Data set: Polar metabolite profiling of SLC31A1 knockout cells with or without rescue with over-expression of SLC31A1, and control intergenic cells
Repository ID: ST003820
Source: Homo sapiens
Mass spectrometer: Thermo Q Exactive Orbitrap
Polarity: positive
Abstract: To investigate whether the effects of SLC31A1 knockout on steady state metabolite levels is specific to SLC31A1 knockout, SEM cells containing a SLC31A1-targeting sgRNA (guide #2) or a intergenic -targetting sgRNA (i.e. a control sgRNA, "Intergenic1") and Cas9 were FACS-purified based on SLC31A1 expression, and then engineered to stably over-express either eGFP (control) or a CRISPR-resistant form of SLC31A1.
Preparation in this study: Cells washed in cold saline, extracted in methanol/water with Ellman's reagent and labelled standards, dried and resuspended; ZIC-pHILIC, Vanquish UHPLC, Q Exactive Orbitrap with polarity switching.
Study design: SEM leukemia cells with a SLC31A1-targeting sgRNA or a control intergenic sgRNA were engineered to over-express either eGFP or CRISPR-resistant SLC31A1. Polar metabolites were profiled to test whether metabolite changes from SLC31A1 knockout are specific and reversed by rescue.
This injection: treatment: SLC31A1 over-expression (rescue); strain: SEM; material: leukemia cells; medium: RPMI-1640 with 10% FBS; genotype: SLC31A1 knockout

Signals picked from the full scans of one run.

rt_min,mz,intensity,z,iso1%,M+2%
0.56,177.113,3.4e6,1,10,-
0.56,178.109,3.4e6,-,-,-
0.56,207.124,3.3e6,1,10,-
0.71,85.076,1.7e7,-,-,-
0.81,103.087,4.4e6,1,5,-
1.01,85.076,1.8e7,-,-,-
1.20,103.087,5.7e6,1,4,-
1.20,128.082,3.9e6,1,5,-
1.20,153.113,3.1e6,-,-,-
1.44,98.071,7.4e6,-,-,-
1.57,836.546,4.3e6,1,54,-
1.57,838.560,4.1e6,1,46,29
1.57,84.507,3.9e6,-,-,-
1.60,790.562,7.3e6,-,-,-
1.60,627.534,6.7e6,1,49,-
1.60,904.591,5.2e6,1,47,-
1.60,902.394,4.5e6,1,61,23
1.60,858.599,3.6e6,1,39,-
1.63,808.585,6.1e7,1,49,-
1.63,810.600,5.7e7,-,-,-
1.63,784.585,3.9e7,1,50,-
1.63,834.600,3.5e7,1,51,-
1.63,806.570,3.4e7,1,51,-
1.63,782.569,3.2e7,1,49,-
1.63,832.585,3.2e7,1,52,-
1.63,391.284,1.9e7,1,27,-
1.63,836.613,1.7e7,1,46,-
1.63,780.555,9.6e6,1,51,-
1.63,756.554,7.0e6,-,-,-
1.63,87.399,6.3e6,-,-,-
1.63,792.554,5.7e6,-,-,-
1.63,856.585,5.6e6,1,48,-
1.63,795.609,5.2e6,-,-,-
1.63,854.570,4.3e6,1,64,-
1.63,804.554,4.1e6,1,50,-
1.63,797.624,3.9e6,-,-,-
1.63,769.593,3.7e6,-,-,-
1.63,830.569,3.6e6,1,45,-
1.65,767.540,3.6e6,-,-,-
1.68,730.538,1.2e7,1,49,-
1.68,750.541,4.6e6,-,-,-
1.68,149.023,4.3e6,-,-,-
1.68,791.565,4.3e6,-,-,-
1.68,722.507,4.2e6,1,40,-
1.71,732.554,1.2e8,1,45,-
1.71,758.569,7.2e7,1,46,-
1.71,811.604,2.7e7,-,-,-
1.71,746.569,2.6e7,1,49,16
1.71,772.585,1.3e7,1,52,-
1.71,718.574,1.3e7,-,-,-
1.71,794.605,8.3e6,-,-,-
1.71,752.558,7.6e6,-,-,-
1.71,768.590,7.5e6,-,-,-
1.71,678.473,6.9e6,1,38,-
1.71,704.523,6.1e6,1,46,-
1.71,838.632,5.4e6,1,50,-
1.71,720.553,4.5e6,1,41,-
1.71,81.394,4.1e6,-,-,-
1.71,634.452,3.4e6,1,44,23
1.71,757.557,3.4e6,-,-,-
1.71,590.426,3.3e6,1,42,-
1.73,796.620,8.3e6,-,-,-
1.73,766.536,7.3e6,-,-,-
1.73,744.590,6.9e6,1,49,-
1.73,676.455,6.5e6,1,47,-
1.73,718.538,6.4e6,1,53,-
1.73,772.621,5.0e6,1,46,-
1.73,794.567,3.7e6,1,52,-
1.73,716.559,3.6e6,1,49,-
1.76,786.600,1.7e8,1,51,-
1.76,706.538,2.9e7,1,45,-
1.76,812.615,2.5e7,1,50,-
1.76,84.509,1.1e7,-,-,-
1.76,650.439,8.0e6,1,35,10
1.76,421.317,6.9e6,1,30,-
1.76,87.399,5.9e6,-,-,-
1.76,774.636,5.6e6,-,-,-
1.76,792.590,4.8e6,-,-,-
1.76,84.620,4.8e6,-,-,-
1.76,724.528,4.5e6,-,-,-
1.76,800.615,4.5e6,1,54,-
1.76,622.408,3.9e6,1,46,-
1.76,820.620,3.3e6,1,60,-
1.79,760.585,3.2e8,1,45,14
1.79,788.615,1.4e8,1,47,11
1.79,703.575,8.2e7,1,42,10
1.79,393.286,8.1e7,1,23,3
1.79,376.259,3.6e7,1,21,3
1.79,734.568,3.6e7,1,39,10
1.79,163.075,2.7e7,1,12,-
1.79,746.606,1.9e7,1,49,17
1.79,184.073,1.5e7,-,-,-
1.79,814.631,1.5e7,1,50,24
1.79,774.600,1.4e7,1,49,12
1.79,768.553,1.3e7,1,46,-
1.79,744.554,1.3e7,1,41,-
1.79,343.154,1.1e7,1,23,-
1.79,84.507,8.3e6,-,-,-
1.79,719.578,6.6e6,-,-,-
1.79,813.683,6.5e6,1,53,23
1.79,701.557,5.9e6,-,-,-
1.79,105.033,5.6e6,-,-,-
1.79,720.588,5.1e6,1,42,-
1.79,87.623,4.4e6,-,-,-
1.79,770.605,4.3e6,1,46,-
1.79,87.398,4.1e6,-,-,-
1.79,766.574,4.0e6,-,-,-
1.79,862.627,4.0e6,1,47,-
1.79,554.288,3.9e6,1,33,-
1.79,675.543,3.7e6,1,34,-
1.79,84.619,3.3e6,-,-,-
1.79,798.599,3.2e6,1,55,-
1.79,474.009,3.1e6,-,-,-
1.81,530.288,1.2e7,1,26,-
1.81,352.160,5.9e6,1,14,-
1.81,550.350,4.3e6,1,38,-
1.81,753.562,3.2e6,1,60,24
1.84,118.065,7.6e6,-,-,-
1.84,608.392,4.4e6,1,43,-
1.84,775.641,3.2e6,1,21,-
1.86,149.060,1.2e8,1,10,-
1.86,366.285,4.1e7,1,18,3
1.86,315.122,4.1e7,1,19,2
1.86,332.149,2.7e7,1,18,3
1.86,524.371,1.2e7,1,30,-
1.86,360.180,7.4e6,-,-,-
1.86,311.185,6.7e6,1,21,-
1.86,105.033,5.7e6,-,-,-
1.89,85.076,1.4e7,-,-,-
1.89,320.243,7.1e6,1,14,-
1.89,522.355,5.5e6,1,29,-
1.89,218.139,5.4e6,-,-,-
1.89,316.212,5.0e6,-,-,-
1.92,496.340,8.5e6,1,26,-
1.97,264.078,1.3e7,1,14,33
1.97,228.196,8.8e6,1,12,-
1.97,152.107,6.3e6,-,-,-
1.97,224.164,3.2e6,-,-,-
2.00,176.070,2.6e7,1,11,-
2.00,124.087,1.5e7,-,-,-
2.00,251.185,7.8e6,-,-,-
2.00,243.109,6.7e6,-,-,-
2.00,245.124,6.0e6,-,-,-
2.00,361.183,5.8e6,1,17,-
2.00,327.141,5.1e6,-,-,-
2.00,159.076,3.8e6,-,-,-
2.02,335.106,5.2e7,1,18,7
2.02,160.043,4.4e7,1,7,4
2.02,380.164,1.0e7,1,23,-
2.02,357.088,9.5e6,1,19,-
2.02,297.130,7.7e6,1,15,-
2.02,202.118,6.1e6,-,-,-
2.02,329.156,5.4e6,-,-,-
2.02,159.113,4.6e6,-,-,-
2.02,114.037,3.3e6,-,-,-
2.02,286.151,3.2e6,-,-,-
2.02,275.135,3.1e6,-,-,-
2.05,274.201,5.0e8,1,14,1
2.05,170.117,2.4e8,1,10,-
2.05,242.175,1.0e8,1,14,-
2.05,112.087,1.7e7,-,-,-
2.05,73.076,1.4e7,-,-,-
2.05,98.071,1.3e7,-,-,-
2.05,137.082,7.5e6,-,-,-
2.05,122.071,5.5e6,-,-,-
2.05,413.189,5.2e6,1,16,49
2.05,97.076,5.0e6,-,-,-
2.05,100.076,4.8e6,-,-,-
2.05,140.082,4.8e6,-,-,-
2.05,101.071,4.7e6,-,-,-
2.05,110.071,4.6e6,-,-,-
2.05,476.307,4.3e6,-,-,-
2.05,151.098,4.2e6,-,-,-
2.05,125.082,4.1e6,-,-,-
2.05,111.080,4.0e6,-,-,-
2.05,136.087,3.7e6,-,-,-
2.05,179.092,3.5e6,-,-,-
2.05,154.097,3.1e6,-,-,-
2.05,438.267,3.1e6,-,-,-
2.08,432.280,4.8e6,-,-,-
2.08,487.224,4.5e6,-,-,-
2.10,228.159,1.0e8,1,13,-
2.10,226.180,2.1e7,1,14,-
2.10,85.076,1.4e7,-,-,-
2.10,244.190,1.2e7,1,11,-
2.10,388.254,6.3e6,1,19,-
2.10,401.189,5.7e6,-,-,-
2.10,520.509,4.8e6,1,38,-
2.10,103.086,4.8e6,-,-,-
2.10,309.126,3.9e6,-,-,-
2.13,459.068,2.7e7,1,21,6
2.13,213.098,1.3e7,1,6,-
2.13,344.228,8.0e6,1,13,-
2.13,193.143,5.4e6,-,-,-
2.13,99.055,4.8e6,-,-,-
2.13,369.163,4.8e6,-,-,-
2.13,355.147,3.8e6,-,-,-
2.13,274.151,3.4e6,-,-,-
2.16,169.072,1.7e7,1,7,-
2.16,253.104,1.2e7,1,9,-
2.16,199.082,1.2e7,-,-,-
2.16,285.130,1.1e7,1,9,44
2.16,371.165,1.1e7,-,-,-
2.16,233.124,1.0e7,-,-,-
2.16,231.109,1.0e7,-,-,-
2.16,271.115,8.3e6,-,-,-
2.16,126.066,7.7e6,-,-,-
2.16,300.201,7.5e6,1,13,73
2.16,201.098,7.4e6,-,-,-
2.16,317.157,7.2e6,1,13,-
2.16,283.175,5.8e6,-,-,-
2.16,241.104,5.6e6,-,-,-
2.16,190.118,5.6e6,-,-,-
2.16,389.189,5.5e6,1,15,-
2.16,288.141,4.6e6,-,-,-
2.16,445.052,4.4e6,-,-,-
2.16,285.117,4.2e6,-,-,-
2.16,394.241,4.0e6,-,-,-
2.16,263.135,3.7e6,-,-,-
2.16,210.098,3.5e6,-,-,-
2.16,349.183,3.1e6,-,-,-
2.18,239.149,3.0e7,1,11,-
2.18,192.159,2.5e7,1,9,-
2.18,443.197,1.3e7,1,14,-
2.18,357.163,9.0e6,1,12,62
2.18,256.175,6.0e6,-,-,-
2.18,325.136,5.7e6,-,-,-
2.18,515.230,5.0e6,-,-,-
2.18,222.031,4.5e6,-,-,-
2.18,441.182,3.7e6,-,-,-
2.18,305.157,3.7e6,-,-,-
2.18,303.141,3.1e6,-,-,-
2.21,118.086,4.3e6,-,-,-
2.32,195.123,3.5e7,1,9,-
2.42,114.091,1.3e7,1,7,-
2.42,85.076,9.3e6,-,-,-
2.42,103.087,3.8e6,-,-,-
2.48,85.040,6.9e6,1,3,-
2.53,85.076,1.5e7,-,-,-
2.53,125.071,6.7e6,-,-,-
2.53,114.066,6.6e6,-,-,-
2.56,243.106,1.7e7,1,8,-
2.56,172.133,1.2e7,1,10,-
2.56,327.139,7.3e6,1,11,-
2.58,103.087,5.2e6,-,-,-
2.61,157.072,1.7e7,1,5,2
2.61,189.098,7.2e6,1,6,-
2.61,221.124,3.3e6,-,-,-
2.64,399.171,5.4e6,1,14,-
2.66,151.097,2.4e7,1,6,-
2.66,187.082,5.2e6,1,7,-
2.66,168.123,5.1e6,1,7,-
2.66,241.091,3.7e6,1,8,-
2.74,112.087,1.5e7,-,-,-
2.77,315.139,4.2e6,-,-,-
2.82,98.071,1.2e7,-,-,-
2.82,137.082,1.0e7,-,-,-
2.82,125.082,8.8e6,-,-,-
2.82,140.082,5.9e6,-,-,-
2.82,101.071,4.7e6,-,-,-
2.82,163.098,4.2e6,-,-,-
2.82,154.097,4.2e6,-,-,-
2.82,149.082,3.3e6,-,-,-
2.82,179.093,3.2e6,-,-,-
2.82,193.108,3.1e6,-,-,-
2.85,111.055,4.5e6,-,-,-
2.88,202.180,3.8e6,1,11,-
2.98,155.081,3.0e7,1,8,-
2.98,250.201,1.7e7,-,-,-
2.98,158.117,3.5e6,1,8,-
2.98,218.175,3.4e6,1,12,-
3.01,100.076,1.3e7,1,5,-
3.04,83.060,3.5e7,1,5,5
3.06,123.055,3.9e7,1,6,-
3.09,85.076,1.5e7,-,-,-
3.09,103.087,5.2e6,-,-,-
3.14,112.087,2.3e7,1,5,-
3.14,137.082,1.4e7,-,-,-
3.14,144.982,1.2e7,1,4,44
3.14,124.087,1.2e7,1,7,-
3.14,122.071,1.1e7,1,6,-
3.14,125.082,1.1e7,-,-,-
3.14,136.087,9.7e6,1,6,-
3.14,151.098,9.1e6,-,-,-
3.14,140.082,8.6e6,1,7,-
3.14,97.040,8.4e6,1,5,-
3.14,110.071,7.3e6,-,-,-
3.14,163.098,6.7e6,-,-,-
3.14,154.097,6.0e6,-,-,-
3.14,179.093,5.8e6,-,-,-
3.14,149.082,5.3e6,-,-,-
3.14,141.066,5.2e6,-,-,-
3.14,193.108,5.2e6,-,-,-
3.14,166.097,5.0e6,-,-,-
3.14,167.093,4.7e6,-,-,-
3.14,175.098,4.3e6,-,-,-
3.14,155.093,4.3e6,-,-,-
3.14,139.098,4.2e6,-,-,-
3.14,152.082,4.0e6,-,-,-
3.14,164.093,3.9e6,-,-,-
3.14,190.108,3.9e6,-,-,-
3.14,170.092,3.8e6,-,-,-
3.14,181.108,3.8e6,-,-,-
3.14,150.103,3.7e6,-,-,-
3.14,220.119,3.7e6,-,-,-
3.14,202.109,3.7e6,-,-,-
3.14,191.093,3.6e6,-,-,-
3.14,148.087,3.3e6,-,-,-
3.14,138.102,3.2e6,-,-,-
3.14,123.066,3.2e6,-,-,-
3.14,177.113,3.2e6,-,-,-
3.14,178.109,3.1e6,-,-,-
3.17,417.021,7.9e6,1,19,9
3.17,97.076,7.9e6,1,5,-
3.28,127.039,1.4e7,-,-,-
3.33,130.086,3.8e6,1,7,-
3.33,148.097,3.4e6,1,7,-
3.33,187.071,3.1e6,1,7,-
3.41,104.107,3.7e6,-,-,-
3.41,154.097,3.2e6,-,-,-
3.46,311.074,2.4e7,1,15,2
3.49,289.092,4.5e7,1,13,2
3.49,127.039,3.7e7,1,6,-
3.49,204.123,5.2e6,1,10,-
3.51,185.092,1.6e7,1,8,-
3.51,171.113,6.4e6,-,-,-
3.57,85.076,1.4e7,1,4,-
3.57,103.087,5.7e6,-,-,-
3.59,232.154,3.4e7,-,-,-
3.59,199.080,8.6e6,1,5,-
3.59,171.076,6.6e6,1,9,-
3.62,127.050,7.9e6,1,5,-
3.67,113.071,6.1e7,1,6,-
3.67,145.072,1.7e7,1,4,1
3.67,116.045,4.6e6,-,-,-
3.67,73.040,3.2e6,-,-,-
3.70,118.123,3.0e7,1,7,-
3.70,73.076,2.3e7,1,4,-
3.70,466.908,1.6e7,1,17,18
3.70,98.071,1.5e7,-,-,-
3.70,97.076,1.0e7,-,-,-
3.70,101.071,9.4e6,-,-,-
3.70,127.086,6.0e6,-,-,-
3.70,95.060,5.9e6,1,6,-
3.70,233.157,4.2e6,1,6,-
3.70,111.092,3.9e6,-,-,-
3.70,102.066,3.6e6,-,-,-
3.73,99.055,3.0e7,-,-,-
3.73,450.933,2.8e7,1,15,12
3.73,85.076,7.2e6,-,-,-
3.78,170.081,1.9e7,1,8,-
3.81,143.081,5.8e7,1,7,1
3.81,125.071,1.1e7,1,6,-
3.86,99.055,3.0e7,1,5,-
3.86,98.071,7.1e6,-,-,-
3.86,101.071,5.2e6,-,-,-
3.86,85.076,4.7e6,-,-,-
3.96,445.978,5.1e7,-,-,-
3.96,447.973,6.0e6,-,-,-
3.96,353.116,4.3e6,-,-,-
3.99,336.023,5.6e6,-,-,-
3.99,175.082,3.7e6,1,5,-
4.07,172.060,3.4e6,1,8,-
4.15,481.048,1.0e7,1,22,-
4.15,122.071,3.7e6,-,-,-
4.18,99.055,1.6e7,1,5,-
4.18,81.045,1.1e7,1,4,-
4.20,139.050,3.7e6,1,7,-
4.23,255.043,4.2e6,-,-,-
4.25,157.061,5.5e6,1,7,-
4.31,220.118,1.4e7,-,-,-
4.36,255.043,6.0e6,-,-,-
4.36,337.031,4.9e6,1,14,8
4.36,73.076,4.0e6,-,-,-
4.39,446.981,8.0e6,-,-,-
4.41,136.062,2.0e7,1,5,-
4.60,114.066,3.8e7,1,5,-
4.60,117.085,2.4e7,1,4,-
4.63,129.066,2.5e7,1,6,1
4.63,111.055,6.2e6,1,6,-
4.68,120.081,6.1e6,-,-,-
4.73,125.071,4.7e6,-,-,-
4.89,130.159,1.0e7,1,8,-
4.89,88.076,4.6e6,1,4,-
5.02,166.086,6.9e7,1,10,-
5.02,120.081,4.6e7,1,9,-
5.10,176.113,6.9e7,1,0,-
5.10,129.105,3.6e7,-,-,-
5.10,175.110,5.7e6,-,-,-
5.13,158.117,2.9e7,1,9,-
5.13,111.081,4.1e6,1,6,-
5.16,140.107,5.0e6,1,8,-
5.31,415.009,9.0e6,-,-,-
5.31,809.979,5.4e6,1,34,-
5.34,86.096,4.1e6,-,-,-
5.47,414.006,5.5e7,-,-,-
5.47,416.001,4.2e6,1,17,3
5.53,353.117,2.1e7,1,18,4
5.55,127.050,8.9e6,1,6,-
5.55,83.060,4.4e6,-,-,-
